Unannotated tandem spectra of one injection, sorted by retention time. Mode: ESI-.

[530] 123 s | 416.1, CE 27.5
strong (>30%): 292.2 336.0 399.1
medium (5-30%): 206.0 223.0 354.1 372.2 381.2 397.3 398.1
weak (<5%): 162.1 205.2 337.0 355.1 406.2

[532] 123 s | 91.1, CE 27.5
strong (>30%): 90.9
medium (5-30%): 59.0 71.0
weak (<5%): 89.0

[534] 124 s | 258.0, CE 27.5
strong (>30%): 178.0
medium (5-30%): 80.9 179.0

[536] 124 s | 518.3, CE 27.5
strong (>30%): 194.1

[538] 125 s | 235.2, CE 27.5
strong (>30%): 160.0 191.0
medium (5-30%): 74.0 161.0 192.2
weak (<5%): 220.2

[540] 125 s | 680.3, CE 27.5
strong (>30%): 407.1 485.2
medium (5-30%): 194.0 221.1 323.1 338.2 383.1 408.3 486.2
weak (<5%): 258.0 397.2 425.3 540.3 634.5 635.7 648.9 661.2 662.2

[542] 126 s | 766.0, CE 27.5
strong (>30%): 735.2 747.9 748.5 757.0
medium (5-30%): 369.3 726.2 742.2 744.0
weak (<5%): 333.2 426.4 633.6 642.1 703.8 736.1 739.1

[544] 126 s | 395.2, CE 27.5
strong (>30%): 233.0

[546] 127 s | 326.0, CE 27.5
strong (>30%): 236.0 278.1
medium (5-30%): 164.1 266.1
weak (<5%): 160.9 248.1 308.2

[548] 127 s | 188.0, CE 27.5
strong (>30%): 144.1

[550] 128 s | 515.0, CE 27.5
strong (>30%): 188.0 326.2
medium (5-30%): 164.0 236.0
weak (<5%): 144.1 278.2

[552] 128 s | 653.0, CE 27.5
strong (>30%): 326.1
medium (5-30%): 236.0 278.0

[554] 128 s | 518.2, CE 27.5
strong (>30%): 194.1
medium (5-30%): 323.0
weak (<5%): 195.1

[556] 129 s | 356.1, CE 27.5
strong (>30%): 194.1

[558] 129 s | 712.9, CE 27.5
strong (>30%): 356.1

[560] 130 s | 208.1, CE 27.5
strong (>30%): 164.1
medium (5-30%): 120.0 121.1 146.1 190.1
weak (<5%): 119.0 145.0 163.3 189.0

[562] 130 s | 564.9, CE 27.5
strong (>30%): 356.1
medium (5-30%): 194.1
weak (<5%): 546.3 547.3

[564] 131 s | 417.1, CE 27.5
strong (>30%): 208.2
medium (5-30%): 207.3

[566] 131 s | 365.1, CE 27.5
strong (>30%): 275.0 317.1
medium (5-30%): 203.1 305.0
weak (<5%): 161.0 245.2 287.1 347.0

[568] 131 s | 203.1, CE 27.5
strong (>30%): 159.1
medium (5-30%): 116.0 142.1 186.0
weak (<5%): 160.1 173.1

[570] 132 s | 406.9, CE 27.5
strong (>30%): 203.2

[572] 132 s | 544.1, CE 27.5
strong (>30%): 203.1

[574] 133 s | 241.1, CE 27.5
strong (>30%): 197.1
weak (<5%): 198.1

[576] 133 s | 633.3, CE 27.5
strong (>30%): 429.2 430.2

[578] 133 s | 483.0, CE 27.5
strong (>30%): 241.1
medium (5-30%): 197.1

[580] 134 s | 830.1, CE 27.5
strong (>30%): 799.2 812.1
medium (5-30%): 790.2 800.0 812.9 821.0
weak (<5%): 554.4 803.2 806.2 808.0 821.7

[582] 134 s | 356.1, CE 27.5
strong (>30%): 194.2

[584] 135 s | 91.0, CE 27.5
strong (>30%): 90.9
medium (5-30%): 59.0 70.9
weak (<5%): 88.9

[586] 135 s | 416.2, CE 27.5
strong (>30%): 399.0
medium (5-30%): 373.3
weak (<5%): 223.1 372.3 400.1

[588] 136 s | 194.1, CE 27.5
strong (>30%): 123.0 193.9
medium (5-30%): 122.1 124.0 135.0
weak (<5%): 136.0 177.0

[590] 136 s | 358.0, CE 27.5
strong (>30%): 121.9
medium (5-30%): 194.1 195.1

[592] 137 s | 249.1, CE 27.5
strong (>30%): 131.0
medium (5-30%): 174.0
weak (<5%): 74.1 113.0 204.9

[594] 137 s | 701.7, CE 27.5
strong (>30%): 590.1 692.5
medium (5-30%): 568.1 581.1 591.0 670.4 671.1 677.3 678.0 683.6 684.5
weak (<5%): 661.6 693.4

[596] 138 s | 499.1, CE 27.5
strong (>30%): 249.1

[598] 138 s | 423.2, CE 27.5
strong (>30%): 217.0 379.1
medium (5-30%): 218.1 261.1
weak (<5%): 380.1

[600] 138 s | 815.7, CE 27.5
strong (>30%): 784.7 797.7 806.5
medium (5-30%): 446.2 775.8 785.5 788.6 791.8 793.4 794.0 798.5
weak (<5%): 426.3 544.2 789.6 794.7 796.4 800.7 807.4

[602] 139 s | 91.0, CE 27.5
strong (>30%): 90.9
medium (5-30%): 71.0
weak (<5%): 59.0 89.0

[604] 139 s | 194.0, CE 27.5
strong (>30%): 123.0 194.0
medium (5-30%): 122.1 134.9

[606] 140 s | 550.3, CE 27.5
strong (>30%): 520.3 532.3
medium (5-30%): 316.2 334.3 445.2 475.2 476.2 502.2 521.4 533.3
weak (<5%): 233.2 259.2 364.2 385.3 446.2 457.2 463.4 497.3

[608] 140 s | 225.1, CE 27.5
strong (>30%): 83.0 207.1
medium (5-30%): 81.0 143.0 181.2 208.3 209.1
weak (<5%): 124.9 130.0 192.0 210.2

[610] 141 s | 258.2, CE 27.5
strong (>30%): 199.0
medium (5-30%): 73.9 170.1 178.0 240.2
weak (<5%): 126.0 212.1 214.1 241.0

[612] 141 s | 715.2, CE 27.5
strong (>30%): 654.1 697.1 706.1
medium (5-30%): 631.8 632.5 645.1 655.2 671.4 672.5 683.7 684.3 691.4 698.1 707.1
weak (<5%): 564.2 685.1 688.7 693.8

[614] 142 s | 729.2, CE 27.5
strong (>30%): 504.1 698.2 711.1 712.1 720.0
medium (5-30%): 474.3 505.4 596.4 676.1 684.1 697.0 698.9 705.1 706.8 709.9 714.1 719.3 721.0

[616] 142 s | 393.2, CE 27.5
strong (>30%): 303.2
medium (5-30%): 231.1 273.2 306.2 333.2 348.0 349.1 350.0 357.0 364.2 374.1 375.2 376.1
weak (<5%): 304.2 312.2 313.2 334.2 384.1

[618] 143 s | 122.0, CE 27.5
strong (>30%): 121.9
medium (5-30%): 78.0

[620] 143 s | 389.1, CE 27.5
strong (>30%): 307.1 309.1
medium (5-30%): 233.1 245.1 263.1 265.2 277.1 289.0 308.2 310.1
weak (<5%): 195.0 201.2 230.0 234.1 248.1 264.2 370.0 374.1

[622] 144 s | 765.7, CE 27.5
strong (>30%): 654.0 734.7 747.5 756.5
medium (5-30%): 632.2 645.3 655.0 735.6 741.7 742.5 748.4
weak (<5%): 554.3 623.1 633.0 646.0 720.1 725.9 743.4

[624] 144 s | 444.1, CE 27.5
strong (>30%): 383.1 400.2 427.0
medium (5-30%): 192.1 207.0
weak (<5%): 190.1 235.8 283.2

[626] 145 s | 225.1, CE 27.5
strong (>30%): 82.9 207.1
medium (5-30%): 81.0 125.0 143.0 192.1 208.0 209.0
weak (<5%): 84.0 181.0 210.0

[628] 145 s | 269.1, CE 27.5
strong (>30%): 130.9 225.2 251.2
medium (5-30%): 194.1 207.0 255.0
weak (<5%): 113.0 150.0 176.1 181.0 224.5

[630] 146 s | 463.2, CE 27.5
strong (>30%): 259.0 277.1
medium (5-30%): 202.2 203.0 220.2 260.2 278.2 291.1 316.2 334.2 374.3 388.1 406.3 419.1 445.2
weak (<5%): 221.0 349.4 444.3

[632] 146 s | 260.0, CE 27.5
strong (>30%): 130.9
weak (<5%): 84.0 132.1

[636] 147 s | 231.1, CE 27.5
strong (>30%): 73.9 156.0
medium (5-30%): 187.1 188.2
weak (<5%): 156.9 213.1 214.0

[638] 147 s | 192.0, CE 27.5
strong (>30%): 149.9 192.0
medium (5-30%): 121.0 133.1 151.0 174.1
weak (<5%): 165.0

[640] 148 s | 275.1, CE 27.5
strong (>30%): 126.9
medium (5-30%): 109.0 147.0 231.1
weak (<5%): 128.0

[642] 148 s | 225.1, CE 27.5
strong (>30%): 192.0
medium (5-30%): 82.9 143.0 193.1 207.1
weak (<5%): 81.0 124.9 209.0

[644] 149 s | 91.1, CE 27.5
strong (>30%): 91.0
medium (5-30%): 59.0 71.0
weak (<5%): 89.1

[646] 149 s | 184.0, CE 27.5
strong (>30%): 89.1 139.0 164.9
medium (5-30%): 68.9 92.9 109.0 120.9 125.0 137.0 140.0 141.0 166.0
weak (<5%): 91.0 96.1 101.0 143.0 151.1 167.0

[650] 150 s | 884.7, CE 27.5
strong (>30%): 764.7 773.6
medium (5-30%): 755.7 774.6 865.6 866.5
weak (<5%): 756.4 765.5 852.2 853.1

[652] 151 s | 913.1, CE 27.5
strong (>30%): 801.6
medium (5-30%): 792.6 802.4
weak (<5%): 793.7 803.0 880.9 893.5

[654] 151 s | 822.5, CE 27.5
strong (>30%): 791.6 804.7
medium (5-30%): 783.1 792.5 795.6 798.7 800.7 805.5 813.5 814.2
weak (<5%): 426.2 446.4 769.7 782.3 796.4 799.5 801.5

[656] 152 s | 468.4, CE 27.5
strong (>30%): 322.1 450.2
medium (5-30%): 145.0 194.2 240.1 258.1 278.2 323.1 404.2 424.3 425.1 439.2 449.2 451.2
weak (<5%): 226.2 241.1 265.1 306.2

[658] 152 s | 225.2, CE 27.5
strong (>30%): 83.0 207.2
medium (5-30%): 81.0 125.1 143.1 192.1 209.0
weak (<5%): 84.1 180.1 181.1 182.1 193.0 194.1 206.2 208.1

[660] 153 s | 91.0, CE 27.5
strong (>30%): 91.0
medium (5-30%): 59.0 70.9
weak (<5%): 88.9

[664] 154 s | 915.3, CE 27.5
strong (>30%): 884.2 885.2 896.9 897.8
medium (5-30%): 517.2 554.5 783.2 802.4 804.8 805.7 875.2 893.2 894.2 898.6 906.0
weak (<5%): 814.3 871.5 891.9

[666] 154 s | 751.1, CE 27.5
strong (>30%): 504.1 729.1 733.1 742.1
medium (5-30%): 377.2 407.3 474.2 505.3 706.3 707.4 711.0 719.7 720.5 727.0 732.4 733.9 736.0 743.0

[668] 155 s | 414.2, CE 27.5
strong (>30%): 341.1 397.1
medium (5-30%): 190.0 342.2 352.1 353.1 396.1 398.2
weak (<5%): 192.1 251.1 293.1 294.0 311.1 334.3 354.2 355.2 370.2 379.3

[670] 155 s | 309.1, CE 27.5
strong (>30%): 265.1
weak (<5%): 266.2

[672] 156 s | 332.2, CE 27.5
strong (>30%): 257.1
medium (5-30%): 258.1 287.0 288.1
weak (<5%): 127.0 128.0 289.1

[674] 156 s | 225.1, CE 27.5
strong (>30%): 82.9 207.1
medium (5-30%): 81.0 125.0 143.1 192.0 208.9
weak (<5%): 84.0 181.2 193.1 210.0

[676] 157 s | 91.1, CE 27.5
strong (>30%): 90.9
medium (5-30%): 70.9
weak (<5%): 59.0 89.0

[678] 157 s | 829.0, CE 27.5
strong (>30%): 414.1
medium (5-30%): 353.2 397.1
weak (<5%): 341.0 811.2

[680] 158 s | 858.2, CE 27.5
strong (>30%): 827.0 827.7 840.2 849.1
medium (5-30%): 426.2 748.0 757.1 818.3 834.5 835.9 836.7 841.2
weak (<5%): 517.2 739.0 749.1 783.6 814.4 831.0

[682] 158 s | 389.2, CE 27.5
strong (>30%): 263.0 307.2
medium (5-30%): 245.1 248.1 289.1 308.1 309.2
weak (<5%): 195.1 230.1 231.1 233.2 264.1 290.1 292.1 374.1

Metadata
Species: Rattus norvegicus
Instrument: Thermo Q Exactive Orbitrap
Sample: method: negative mode, reversed phase C18-PFP; material: brain tissue; chromatography: Reversed phase; ACE Excel 2 C18-PFP (100 x 2.1mm, 2um)
Title: Cocaine administration and withdrawal
Repository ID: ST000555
